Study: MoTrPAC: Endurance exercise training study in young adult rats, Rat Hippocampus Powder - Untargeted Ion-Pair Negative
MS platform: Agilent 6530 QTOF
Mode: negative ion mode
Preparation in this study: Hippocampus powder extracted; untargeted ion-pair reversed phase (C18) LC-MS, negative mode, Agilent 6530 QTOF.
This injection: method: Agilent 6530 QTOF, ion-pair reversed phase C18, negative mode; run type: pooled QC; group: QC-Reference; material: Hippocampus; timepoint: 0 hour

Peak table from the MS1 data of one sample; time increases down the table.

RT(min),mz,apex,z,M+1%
13.69,768.048,1.3e3,-,-
13.69,878.063,1.0e3,-,-
13.69,947.070,9.6e2,-,-
13.69,936.066,9.2e2,-,-
13.69,601.023,8.7e2,-,-
13.69,444.161,8.4e2,-,-
13.69,932.064,8.0e2,-,-
13.69,666.030,7.9e2,-,-
13.69,960.086,7.1e2,-,-
13.69,993.066,6.7e2,-,-
13.69,1027.065,6.0e2,-,-
13.70,719.040,1.8e3,-,-
13.70,841.045,1.6e3,-,-
13.70,858.057,1.4e3,-,-
13.70,359.184,1.2e3,-,-
13.70,810.057,1.2e3,-,-
13.70,874.058,1.2e3,-,-
13.70,782.059,1.1e3,-,-
13.70,892.070,1.1e3,-,-
13.70,469.029,1.1e3,-,-
13.70,794.060,1.1e3,-,-
13.70,979.070,8.0e2,-,-
13.70,950.070,7.5e2,-,-
13.72,809.043,2.3e3,-,-
13.72,486.876,1.9e3,-,-
13.72,727.043,1.8e3,-,-
13.72,755.053,1.8e3,-,-
13.72,833.046,1.5e3,-,-
13.72,871.058,1.5e3,-,-
13.72,691.034,1.3e3,-,-
13.72,788.056,1.2e3,-,-
13.72,917.068,1.1e3,-,-
13.72,888.058,1.1e3,-,-
13.72,698.037,9.9e2,-,-
13.72,930.055,9.9e2,-,-
13.72,954.075,7.6e2,-,-
13.74,741.042,2.2e3,-,-
13.74,795.045,2.1e3,-,-
13.74,675.024,1.4e3,-,-
13.74,277.180,1.4e3,-,-
13.74,905.058,1.3e3,-,-
13.74,877.070,1.3e3,-,-
13.74,840.058,1.3e3,-,-
13.74,880.055,1.2e3,-,-
13.74,864.062,1.2e3,-,-
13.74,912.052,1.1e3,-,-
13.74,619.028,9.6e2,-,-
13.74,860.079,9.4e2,-,-
13.74,706.035,8.8e2,-,-
13.75,758.527,2.2e3,-,-
13.75,782.480,2.1e3,1,52
13.75,231.944,1.9e3,-,-
13.75,797.054,1.7e3,-,-
13.75,745.029,1.7e3,-,-
13.75,801.037,1.6e3,-,-
13.75,754.051,1.5e3,-,-
13.75,828.053,1.5e3,-,-
13.75,856.053,1.4e3,-,-
13.75,848.059,1.3e3,-,-
13.75,707.033,1.3e3,-,-
13.75,738.045,1.2e3,-,-
13.75,921.074,1.1e3,-,-
13.75,909.066,1.1e3,1,87
13.75,886.062,1.0e3,-,-
13.75,904.076,9.1e2,-,-
13.75,961.069,9.1e2,-,-
13.75,712.027,9.0e2,-,-
13.75,736.055,8.7e2,-,-
13.77,995.661,2.0e3,1,59
13.77,835.049,1.9e3,-,-
13.77,757.033,1.7e3,1,71
13.77,877.051,1.5e3,-,-
13.77,766.039,1.5e3,-,-
13.77,845.056,1.4e3,-,-
13.77,760.040,1.3e3,-,-
13.77,769.040,1.3e3,-,-
13.77,808.054,1.3e3,-,-
13.77,750.045,1.3e3,-,-
13.77,844.066,1.3e3,-,-
13.77,735.037,1.3e3,-,-
13.77,818.057,1.2e3,-,-
13.77,794.056,1.2e3,-,-
13.77,856.069,1.1e3,-,-
13.77,703.367,1.1e3,-,-
13.77,898.073,1.0e3,-,-
13.77,929.076,9.9e2,-,-
13.77,567.389,9.7e2,-,-
13.77,833.595,8.8e2,-,-
13.77,872.080,8.1e2,-,-
13.77,656.061,7.6e2,-,-
13.79,571.853,2.1e3,-,-
13.79,804.526,1.6e3,-,-
13.79,835.567,1.4e3,2,110
13.79,790.052,1.3e3,-,-
13.79,832.053,1.2e3,-,-
13.79,866.056,1.2e3,-,-
13.79,748.046,1.1e3,-,-
13.79,938.078,1.1e3,-,-
13.79,677.038,1.0e3,-,-
13.79,704.043,9.6e2,-,-
13.80,525.271,2.3e3,-,-
13.80,868.064,2.1e3,-,-
13.80,747.029,1.7e3,-,-
13.80,740.061,1.7e3,-,-
13.80,719.022,1.6e3,-,-
13.80,813.043,1.5e3,-,-
13.80,766.062,1.3e3,-,-
13.80,870.064,1.3e3,-,-
13.80,881.069,1.2e3,-,-
13.80,866.075,1.1e3,-,-
13.80,756.059,1.1e3,-,-
13.80,934.064,1.0e3,-,-
13.80,931.073,1.0e3,-,-
13.80,661.013,9.9e2,-,-
13.80,922.062,9.8e2,-,-
13.80,944.082,9.5e2,-,-
13.80,547.256,9.2e2,-,-
13.80,653.034,8.3e2,-,-
13.82,829.051,1.4e3,-,-
13.82,755.043,1.4e3,-,-
13.82,757.046,1.4e3,-,-
13.82,821.041,1.3e3,-,-
13.82,820.057,1.3e3,-,-
13.82,699.014,1.3e3,-,-
13.82,695.046,1.2e3,-,-
13.82,979.054,1.1e3,-,-
13.82,850.070,1.0e3,-,-
13.82,906.052,8.8e2,-,-
13.82,724.047,7.9e2,-,-
13.82,1003.065,7.4e2,-,-
13.82,942.073,7.0e2,-,-
13.84,775.039,2.0e3,-,-
13.84,733.035,1.5e3,-,-
13.84,742.038,1.3e3,-,-
13.84,853.062,1.2e3,-,-
13.84,792.050,1.1e3,-,-
13.84,890.069,9.2e2,-,-
13.84,959.069,8.1e2,-,-
13.84,642.040,7.1e2,-,-
13.85,793.044,1.5e3,-,-
13.85,743.029,1.4e3,1,57
13.85,737.021,1.3e3,-,-
13.85,849.062,1.1e3,-,-
13.85,860.059,1.0e3,-,-
13.85,908.062,9.6e2,-,-
13.87,496.309,1.5e3,-,-
13.87,834.049,1.5e3,-,-
13.87,709.036,1.5e3,-,-
13.87,843.051,1.4e3,-,-
13.87,824.056,1.3e3,-,-
13.87,848.070,1.3e3,-,-
13.87,828.047,1.2e3,-,-
13.87,862.071,1.2e3,-,-
13.87,816.056,1.1e3,-,-
13.87,746.048,1.1e3,-,-
13.87,873.075,1.1e3,-,-
13.87,770.038,1.0e3,-,-
13.87,840.052,9.6e2,-,-
13.87,407.279,9.5e2,-,-
13.87,677.025,8.6e2,-,-
13.87,947.054,8.4e2,-,-
13.87,932.082,8.3e2,-,-
13.87,1013.056,7.8e2,-,-
13.87,1039.028,7.7e2,-,-
13.87,1087.075,6.6e2,-,-
13.89,723.028,1.4e3,-,-
13.89,884.061,1.3e3,-,-
13.89,772.044,1.1e3,-,-
13.89,863.044,1.0e3,-,-
13.89,767.024,9.9e2,-,-
13.89,1107.047,9.3e2,-,-
13.89,514.360,8.7e2,-,-
13.89,865.042,8.4e2,-,-
13.89,780.042,8.4e2,-,-
13.89,481.301,7.4e2,-,-
13.89,961.045,7.0e2,-,-
13.90,869.067,1.4e3,-,-
13.90,731.031,1.3e3,-,-
13.90,719.035,1.2e3,-,-
13.90,872.049,1.1e3,-,-
13.90,1171.066,9.8e2,-,-
13.90,1121.048,9.3e2,-,-
13.90,426.260,9.1e2,-,-
13.90,894.057,8.7e2,-,-
13.90,935.045,7.8e2,-,-
13.90,909.052,7.3e2,-,-
13.92,882.067,1.2e3,-,-
13.92,914.067,9.9e2,-,-
13.92,705.027,9.6e2,-,-
13.92,1177.055,8.9e2,-,-
13.92,643.020,8.8e2,-,-
13.92,729.034,8.2e2,-,-
13.92,764.039,7.7e2,-,-
13.92,973.045,7.3e2,-,-
13.92,742.050,6.5e2,-,-
13.94,1123.002,1.9e3,-,-
13.94,498.291,1.2e3,-,-
13.94,1101.049,9.8e2,-,-
13.94,916.072,9.4e2,-,-
13.94,891.039,8.7e2,-,-
